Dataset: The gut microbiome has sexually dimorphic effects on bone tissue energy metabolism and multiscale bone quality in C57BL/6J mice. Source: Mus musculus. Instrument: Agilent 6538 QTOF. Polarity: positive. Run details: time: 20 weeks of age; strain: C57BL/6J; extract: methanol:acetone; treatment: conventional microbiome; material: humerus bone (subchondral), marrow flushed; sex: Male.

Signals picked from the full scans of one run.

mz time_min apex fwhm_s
261.128 6.79 5.0e3 406
580.348 6.79 4.2e3 8
278.074 6.81 5.8e3 15
244.072 6.81 3.5e3 5
126.997 6.81 3.1e3 14
453.164 6.86 3.0e3 8
217.097 6.88 4.6e3 52
601.850 6.93 5.1e3 5
658.228 6.93 3.9e3 5
383.161 6.93 3.7e3 5
128.960 6.95 5.6e3 80
124.994 6.95 3.3e3 8
279.642 7.02 8.8e3 8
316.021 7.02 5.5e3 10
140.540 7.02 5.0e3 8
112.987 7.02 4.4e3 12
295.188 7.02 3.7e3 16
586.304 7.04 7.9e3 7
586.228 7.04 7.3e3 5
237.987 7.04 6.9e3 12
459.241 7.04 4.9e3 7
603.292 7.04 4.9e3 5
598.255 7.04 3.7e3 5
516.301 7.06 6.4e3 5
162.943 7.06 4.1e3 14
175.118 7.09 5.4e3 44
273.661 7.13 7.4e3 5
120.964 7.13 5.0e3 25
133.036 7.13 2.1e3 11
506.353 7.15 8.2e3 7
288.014 7.15 2.3e3 11
123.054 7.15 2.2e3 26
261.156 7.18 7.2e3 5
154.129 7.18 6.4e3 16
212.140 7.18 3.6e3 86
162.123 7.18 3.3e3 75
134.093 7.18 3.3e3 119
113.935 7.20 4.6e3 26
220.860 7.20 4.2e3 11
236.076 7.22 3.8e3 27
129.929 7.22 2.0e3 10
198.121 7.24 4.8e3 25
146.064 7.24 4.6e3 22
214.136 7.24 4.1e3 214
217.103 7.24 3.9e3 35
148.110 7.24 3.6e3 139
116.970 7.24 2.7e3 11
133.964 7.27 3.3e3 34
160.947 7.27 3.0e3 61
226.152 7.27 2.5e3 35
167.152 7.27 2.4e3 60
220.932 7.29 2.1e3 37
104.954 7.31 3.1e3 23
124.191 7.31 1.7e3 10
114.955 7.34 8.3e3 124
648.352 7.34 8.0e3 8
124.268 7.34 1.6e3 15
159.965 7.36 2.0e3 16
206.885 7.36 1.7e3 18
478.320 7.36 1.6e3 10
182.958 7.38 2.0e3 16
123.007 7.40 2.3e3 210
245.095 7.40 1.3e3 12
115.975 7.43 7.8e3 168
142.974 7.43 6.2e3 37
197.891 7.43 3.2e3 69
220.854 7.45 4.4e3 31
305.154 7.47 2.0e3 19
108.910 7.47 1.6e3 11
120.968 7.52 5.7e3 50
670.365 7.52 5.3e3 8
318.871 7.52 2.7e3 64
144.923 7.52 2.7e3 33
184.883 7.52 1.7e3 16
204.884 7.54 7.0e3 79
162.916 7.54 6.0e3 105
454.906 7.54 3.8e3 7
172.861 7.54 2.5e3 12
101.990 7.54 2.5e3 264
137.962 7.56 7.5e3 120
125.984 7.56 4.2e3 79
221.874 7.56 2.4e3 91
123.154 7.56 2.2e3 199
137.102 7.59 5.3e3 5
160.982 7.59 4.6e3 133
256.902 7.59 2.9e3 87
453.157 7.59 2.4e3 11
162.939 7.59 2.0e3 23
141.957 7.61 5.6e3 14
205.905 7.61 4.5e3 93
140.915 7.61 3.9e3 69
111.965 7.61 2.1e3 102
437.183 7.61 1.9e3 15
104.954 7.63 3.1e3 33
158.946 7.63 2.1e3 15
437.190 7.63 2.0e3 76
231.905 7.65 5.8e3 52
246.857 7.65 3.0e3 119
126.997 7.65 1.6e3 10
114.914 7.68 7.3e3 86
168.111 7.68 1.9e3 16
282.897 7.68 1.5e3 14
124.260 7.68 1.5e3 15
292.869 7.70 2.4e3 31
124.272 7.70 1.6e3 16
161.977 7.70 1.6e3 15
124.291 7.70 1.5e3 11
469.252 7.72 7.4e3 7
469.583 7.72 2.8e3 5
212.100 7.72 2.0e3 19
109.073 7.74 7.7e3 38
241.125 7.74 5.6e3 48
100.928 7.74 3.8e3 150
100.939 7.74 2.9e3 18
262.918 7.74 2.2e3 176
143.995 7.77 5.9e3 119
156.074 7.77 3.8e3 50
126.097 7.77 2.8e3 19
292.875 7.77 2.3e3 29
453.164 7.77 2.1e3 8
197.886 7.77 1.9e3 15
141.953 7.79 6.0e3 177
120.964 7.79 5.9e3 63
113.935 7.79 4.3e3 16
130.084 7.79 3.0e3 60
144.927 7.79 2.6e3 25
248.893 7.81 3.0e3 74
288.918 7.81 2.3e3 127
437.183 7.81 2.2e3 22
272.873 7.81 1.7e3 19
220.860 7.84 3.9e3 30
178.884 7.84 3.8e3 83
232.886 7.84 2.6e3 82
334.841 7.84 1.8e3 31
126.089 7.84 1.7e3 19
147.087 7.86 6.2e3 270
122.141 7.86 1.3e3 10
124.163 7.88 2.5e3 19
124.202 7.88 1.5e3 7
121.964 7.88 1.3e3 11
115.956 7.90 6.4e3 75
483.927 7.90 5.6e3 8
170.087 7.90 3.0e3 34
137.106 7.93 6.5e3 54
220.854 7.93 3.6e3 20
144.923 7.93 2.3e3 16
124.183 7.93 1.6e3 30
153.060 7.93 1.6e3 14
136.915 7.95 1.8e3 14
124.191 7.95 1.4e3 16
113.935 7.97 3.3e3 8
124.287 7.97 1.4e3 16
226.152 7.99 2.1e3 16
111.962 7.99 2.0e3 20
323.971 7.99 1.6e3 10
124.260 7.99 1.5e3 26
254.965 8.02 3.2e3 20
338.919 8.02 2.5e3 29
111.073 8.02 2.1e3 25
322.946 8.02 2.0e3 29
116.970 8.02 2.0e3 42
126.097 8.02 1.9e3 8
220.932 8.02 1.8e3 15
158.946 8.02 1.6e3 15
158.959 8.02 1.6e3 34
124.245 8.02 1.5e3 31
166.128 8.04 3.1e3 10
136.906 8.04 2.1e3 20
117.957 8.04 2.1e3 30
245.013 8.06 6.2e3 25
223.030 8.06 4.4e3 23
102.923 8.06 3.1e3 33
102.937 8.08 3.0e3 78
109.987 8.08 2.7e3 210
208.986 8.08 1.4e3 12
149.935 8.08 1.3e3 5
198.125 8.11 1.7e3 27
168.111 8.11 1.6e3 14
334.841 8.11 1.4e3 12
161.977 8.13 1.7e3 14
124.291 8.15 1.6e3 11
151.126 8.15 1.5e3 12
184.883 8.18 1.6e3 27
124.299 8.18 1.5e3 22
231.905 8.20 4.9e3 94
217.103 8.20 4.2e3 35
120.903 8.20 2.4e3 18
131.959 8.22 1.9e3 99
159.965 8.22 1.8e3 99
532.170 8.22 1.7e3 7
124.191 8.22 1.5e3 8
110.974 8.22 1.3e3 11
110.941 8.24 4.8e3 196
513.279 8.24 3.7e3 7
160.947 8.24 2.1e3 7
124.307 8.24 1.2e3 8
220.860 8.27 2.2e3 22
126.089 8.27 1.5e3 16
130.155 8.29 1.8e3 27
166.128 8.31 3.1e3 30
124.148 8.36 6.1e3 12
413.261 8.36 1.5e3 12
213.881 8.36 1.5e3 20
144.923 8.38 2.3e3 42
453.157 8.38 2.0e3 8
324.886 8.38 1.6e3 74
116.947 8.40 2.5e3 56
292.869 8.40 1.5e3 19
123.027 8.40 1.3e3 20
107.947 8.43 7.8e3 184
124.276 8.43 1.3e3 16
527.951 8.45 4.4e3 8
217.097 8.45 4.1e3 15
124.163 8.47 2.2e3 11
161.977 8.47 1.9e3 20
453.164 8.47 1.8e3 7
160.947 8.47 1.7e3 7
272.873 8.47 1.3e3 11
125.960 8.49 1.8e3 27
110.970 8.49 1.4e3 16
108.957 8.52 5.9e3 207
100.939 8.52 2.4e3 8
123.962 8.54 6.5e3 241
124.152 8.54 5.8e3 11
437.183 8.54 1.9e3 25
104.954 8.54 1.7e3 14
139.100 8.58 3.3e3 44
197.891 8.58 2.1e3 16
542.627 8.61 5.9e3 7
305.154 8.61 2.3e3 135
241.882 8.61 1.4e3 15
124.229 8.63 1.3e3 26
120.907 8.65 1.8e3 8
220.932 8.65 1.5e3 15
217.103 8.68 3.3e3 20
272.873 8.68 1.9e3 20
220.854 8.68 1.9e3 8
118.919 8.70 7.2e3 429
124.160 8.72 2.2e3 46
116.970 8.72 1.5e3 31
182.958 8.72 1.4e3 12
137.102 8.74 5.5e3 14
198.121 8.74 1.5e3 18
213.886 8.74 1.5e3 11
130.998 8.74 1.5e3 31
124.276 8.74 1.2e3 23
124.163 8.77 2.0e3 12
117.957 8.77 1.4e3 15
1259.932 8.77 1.3e3 29
557.299 8.79 5.5e3 7
172.856 8.81 2.7e3 61
166.133 8.81 2.1e3 10
160.943 8.81 1.9e3 8
133.964 8.81 1.8e3 16
201.883 8.83 3.9e3 76
114.088 8.83 1.6e3 12
162.939 8.83 1.5e3 34
122.141 8.83 1.3e3 11
125.134 8.83 1.0e3 15
113.935 8.86 4.4e3 27
197.886 8.86 1.8e3 19
110.970 8.86 1.7e3 26
120.964 8.88 5.6e3 74
217.097 8.88 4.1e3 12
453.164 8.88 1.3e3 22
120.078 8.92 1.9e3 27
161.977 8.95 1.9e3 18
149.935 8.95 1.3e3 27
123.061 8.95 1.1e3 10
137.106 8.97 5.9e3 42
571.976 8.97 4.4e3 7
172.861 8.97 1.5e3 10
1221.972 8.97 1.1e3 23
241.877 8.99 1.8e3 15
124.202 8.99 1.2e3 16
158.946 9.02 1.9e3 112
200.852 9.02 1.4e3 23
136.057 9.04 3.0e3 30
130.998 9.04 1.3e3 12
124.311 9.04 1.0e3 22
139.104 9.06 2.6e3 64
158.959 9.06 1.7e3 71
349.176 9.06 9.4e2 10
111.940 9.08 5.3e3 86
213.886 9.08 1.9e3 52
318.871 9.08 1.5e3 49
112.987 9.08 1.5e3 20
122.141 9.08 1.1e3 50
139.117 9.11 2.3e3 79
121.086 9.11 2.1e3 50
586.649 9.13 3.6e3 5
104.954 9.13 2.0e3 37
226.152 9.13 1.8e3 33
124.191 9.13 1.2e3 16
120.903 9.15 2.0e3 10
167.152 9.15 1.2e3 14
221.874 9.17 1.5e3 8
217.097 9.20 3.9e3 38
295.188 9.22 1.6e3 41
124.357 9.22 9.1e2 15
258.107 9.24 6.9e3 11
124.175 9.24 1.5e3 52
280.084 9.27 4.9e3 8
126.089 9.27 1.6e3 64
124.353 9.27 9.6e2 15
601.662 9.29 3.5e3 5
110.956 9.29 2.3e3 8
111.965 9.29 1.5e3 8
116.951 9.29 1.5e3 10
353.263 9.29 1.4e3 25
132.899 9.29 1.2e3 14
141.933 9.31 1.9e3 50
135.923 9.31 1.6e3 15
259.108 9.31 1.5e3 15
160.947 9.33 1.6e3 16
124.256 9.33 1.0e3 12
256.902 9.36 1.9e3 93
220.860 9.36 1.6e3 14
137.102 9.38 4.1e3 19
172.861 9.38 1.7e3 19
116.947 9.38 1.5e3 11
198.125 9.38 1.5e3 26
102.088 9.38 1.0e3 18
166.128 9.40 2.4e3 42
197.891 9.40 2.0e3 27
112.939 9.40 1.4e3 10
102.123 9.42 2.8e3 15
124.260 9.42 1.1e3 27
616.001 9.45 3.5e3 5
241.877 9.45 2.0e3 22
272.873 9.45 1.3e3 26
124.218 9.45 1.1e3 10
111.965 9.49 1.4e3 16
116.970 9.52 1.3e3 25
324.886 9.52 1.2e3 31
353.263 9.54 1.7e3 25
1221.977 9.54 1.3e3 19
111.962 9.54 9.8e2 11
124.253 9.56 1.2e3 14
292.869 9.56 1.2e3 11
437.190 9.58 2.0e3 23
113.939 9.61 2.5e3 22
124.272 9.61 1.1e3 8
120.903 9.63 1.5e3 23
138.961 9.63 9.4e2 12
128.948 9.65 2.1e3 76
116.947 9.65 1.7e3 8
301.134 9.65 1.6e3 15
114.936 9.65 9.5e2 14
125.134 9.65 8.6e2 14
124.330 9.65 7.9e2 20
166.128 9.67 2.5e3 71
126.997 9.67 1.8e3 27
102.127 9.70 2.5e3 5
161.977 9.72 1.7e3 35
132.899 9.72 1.4e3 31
124.148 9.76 4.2e3 14
126.961 9.79 3.8e3 48
124.160 9.79 1.7e3 72
100.939 9.79 1.6e3 35
437.190 9.81 1.7e3 22
226.152 9.81 1.5e3 53
125.960 9.81 1.5e3 15
120.078 9.81 1.4e3 35
175.118 9.81 1.2e3 22
197.910 9.81 9.6e2 19
139.104 9.83 2.1e3 15
285.276 9.83 1.9e3 19
161.101 9.86 1.5e3 23
111.965 9.86 1.4e3 22
134.887 9.86 1.3e3 8
143.991 9.88 2.6e3 20
172.856 9.88 2.1e3 31
220.932 9.88 1.5e3 49
152.901 9.88 1.1e3 15
272.873 9.88 1.0e3 14
113.935 9.90 2.7e3 14
220.927 9.90 1.6e3 25
158.959 9.90 1.6e3 35
660.362 9.90 1.4e3 5
110.970 9.92 1.2e3 7
194.932 9.95 1.3e3 22
265.881 9.95 1.1e3 11
217.097 9.97 3.9e3 25
124.334 9.97 9.2e2 20
144.923 9.99 1.4e3 23
139.100 10.01 1.8e3 16
213.881 10.01 1.8e3 45
301.134 10.01 1.7e3 16
285.271 10.04 2.0e3 14
674.703 10.04 1.7e3 7
197.886 10.04 1.5e3 29
159.965 10.04 1.1e3 22
122.141 10.04 9.7e2 12
104.954 10.08 1.7e3 7
116.947 10.08 1.3e3 27
124.229 10.08 1.1e3 22
113.939 10.11 1.8e3 10
130.998 10.11 1.7e3 29
164.925 10.11 1.3e3 29
